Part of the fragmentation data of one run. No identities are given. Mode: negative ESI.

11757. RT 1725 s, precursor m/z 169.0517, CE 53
Dominant, over 50% | 110.1457,91.9928,83.0145,67.0188

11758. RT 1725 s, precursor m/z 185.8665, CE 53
Dominant, over 50% | 139.8742,61.9884
Major, 20 to 50% | 157.8849
Minor, 5 to 20% | 90.0743,53.0159

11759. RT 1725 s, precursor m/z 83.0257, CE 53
Dominant, over 50% | 83.0257
Minor, 5 to 20% | 75.7471,69.8517,66.0282,63.6565,61.4201

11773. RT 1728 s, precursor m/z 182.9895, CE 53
Dominant, over 50% | 68.9959
Major, 20 to 50% | 112.9871

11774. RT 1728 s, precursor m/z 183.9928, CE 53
Dominant, over 50% | 68.9958
Major, 20 to 50% | 113.9904,69.9992
Minor, 5 to 20% | 112.9871,91.9908
Trace, up to 5% | 171.1163,125.0669,121.8420,87.0431,57.9756

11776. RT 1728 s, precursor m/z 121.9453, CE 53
Dominant, over 50% | 61.9884
Trace, up to 5% | 91.9911,87.9912,73.9956,71.0125

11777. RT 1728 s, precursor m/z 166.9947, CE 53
Dominant, over 50% | 68.9959
Major, 20 to 50% | 145.0373,91.9916
Minor, 5 to 20% | 106.3112,92.6049,87.5304,79.5923,71.5428,62.5411,61.4800,53.1400

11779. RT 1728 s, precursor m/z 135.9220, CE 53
Dominant, over 50% | 61.9884
Minor, 5 to 20% | 91.9901,91.9729,65.0146

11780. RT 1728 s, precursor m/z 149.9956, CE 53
Dominant, over 50% | 146.9883,109.8920,96.9991,92.9294,91.9911,76.9096
Major, 20 to 50% | 50.0599

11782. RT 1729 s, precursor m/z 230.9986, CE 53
Dominant, over 50% | 68.9958
Major, 20 to 50% | 91.9897
Minor, 5 to 20% | 90.1163,61.9885

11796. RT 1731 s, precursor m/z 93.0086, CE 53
Dominant, over 50% | 93.0104,65.0148
Minor, 5 to 20% | 77.9236,52.9958

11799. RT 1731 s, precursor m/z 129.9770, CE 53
Dominant, over 50% | 61.9884
Minor, 5 to 20% | 91.9911
Trace, up to 5% | 79.9200,70.0189,67.0804,52.9758

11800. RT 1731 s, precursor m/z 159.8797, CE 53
Dominant, over 50% | 141.8694,61.9885
Major, 20 to 50% | 159.8806,127.0783
Minor, 5 to 20% | 57.0117

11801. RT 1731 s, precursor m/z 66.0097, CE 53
Dominant, over 50% | 66.0098
Trace, up to 5% | 60.9231,55.1382,51.1643

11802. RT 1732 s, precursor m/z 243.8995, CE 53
Dominant, over 50% | 61.9883
Minor, 5 to 20% | 230.4212,140.3215,88.3496,76.6838,56.6495

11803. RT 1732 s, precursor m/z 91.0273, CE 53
Dominant, over 50% | 73.5988,70.7912,62.6667,60.2867,56.2979,55.4957,53.8031

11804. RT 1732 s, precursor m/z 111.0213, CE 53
Dominant, over 50% | 111.0210,78.9595,60.4791
Major, 20 to 50% | 93.0068,91.7482,66.2154

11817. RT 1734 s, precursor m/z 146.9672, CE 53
Dominant, over 50% | 61.9883

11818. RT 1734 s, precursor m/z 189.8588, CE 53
Dominant, over 50% | 143.8664,61.9884
Major, 20 to 50% | 161.8771
Minor, 5 to 20% | 189.8594
Trace, up to 5% | 163.1055,70.0754

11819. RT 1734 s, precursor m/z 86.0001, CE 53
Dominant, over 50% | 86.0003
Minor, 5 to 20% | 67.0417,62.6079

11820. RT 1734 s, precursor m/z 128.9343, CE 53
Dominant, over 50% | 84.9437
Major, 20 to 50% | 91.9912
Minor, 5 to 20% | 104.8325,77.6069,52.8308

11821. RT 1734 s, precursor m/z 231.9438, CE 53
Dominant, over 50% | 61.9883
Minor, 5 to 20% | 99.9270
Trace, up to 5% | 91.9919,59.0632

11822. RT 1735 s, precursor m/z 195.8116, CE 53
Dominant, over 50% | 160.8434
Major, 20 to 50% | 73.8180
Minor, 5 to 20% | 134.2382,117.4503,89.6533,67.4952,63.8610,62.4710,61.9883,61.5298,59.7158,52.7654

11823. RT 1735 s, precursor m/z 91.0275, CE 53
Dominant, over 50% | 79.5398,67.3738,67.0087,59.2319,54.3630

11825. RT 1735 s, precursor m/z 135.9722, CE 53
Dominant, over 50% | 61.9884
Minor, 5 to 20% | 135.9723,99.9863,91.9935,50.9896

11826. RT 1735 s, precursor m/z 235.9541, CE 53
Dominant, over 50% | 61.9884
Minor, 5 to 20% | 91.9889,72.9838,60.9537

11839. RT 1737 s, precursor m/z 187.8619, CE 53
Dominant, over 50% | 141.8693,61.9883
Major, 20 to 50% | 159.8800
Trace, up to 5% | 187.8617,177.7880,91.9945,91.9892,57.9827,51.9015

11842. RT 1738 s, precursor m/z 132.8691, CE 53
Dominant, over 50% | 132.8693,68.9960
Major, 20 to 50% | 115.0052,71.0139
Minor, 5 to 20% | 112.9873,71.0108,66.9697,59.0830

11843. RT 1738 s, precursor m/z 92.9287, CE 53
Dominant, over 50% | 92.9288,65.0146
Major, 20 to 50% | 74.0560,65.9987

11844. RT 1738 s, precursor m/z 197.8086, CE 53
Dominant, over 50% | 162.8407,61.9884
Major, 20 to 50% | 197.8093,101.0384,91.9916,68.9959

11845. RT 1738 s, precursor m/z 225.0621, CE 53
Dominant, over 50% | 92.9548,77.2995,63.1931,51.7929

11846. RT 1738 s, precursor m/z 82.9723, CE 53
Dominant, over 50% | 73.0708,53.1848

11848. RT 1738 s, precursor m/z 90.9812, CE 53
Dominant, over 50% | 67.4485,61.2049

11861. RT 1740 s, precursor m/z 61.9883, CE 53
Dominant, over 50% | 61.9883

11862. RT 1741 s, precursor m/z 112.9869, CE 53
Dominant, over 50% | 68.9959
Trace, up to 5% | 112.9873

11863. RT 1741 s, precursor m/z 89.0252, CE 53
Dominant, over 50% | 89.0251
Trace, up to 5% | 71.0142,68.1021,53.0446

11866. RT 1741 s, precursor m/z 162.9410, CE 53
Dominant, over 50% | 61.9883
Minor, 5 to 20% | 91.9911
Trace, up to 5% | 50.0661

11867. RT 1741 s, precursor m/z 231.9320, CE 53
Dominant, over 50% | 61.9883
Minor, 5 to 20% | 99.9270,91.9941
Trace, up to 5% | 195.1292,193.2255,155.0151,123.0141,91.9892

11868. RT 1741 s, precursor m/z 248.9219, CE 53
Dominant, over 50% | 99.9270
Major, 20 to 50% | 61.9883
Minor, 5 to 20% | 211.8147,91.9900,61.0025

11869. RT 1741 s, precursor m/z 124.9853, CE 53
Dominant, over 50% | 61.9884
Minor, 5 to 20% | 96.9610
Trace, up to 5% | 91.9912,90.6602,56.5594,52.3201,51.4282

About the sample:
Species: Mus musculus
Instrument: Thermo Q Exactive Orbitrap
Treatment: intracerebroventricular leptin
Material: duodenum intestinal content
Time: 4 h after injection
Dose: 3 µg per mouse
This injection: sample source: Intestinal content; treatment group: Leptin
Project: Rapid modulation of gut microbiota composition by hypothalamic circuits in mice
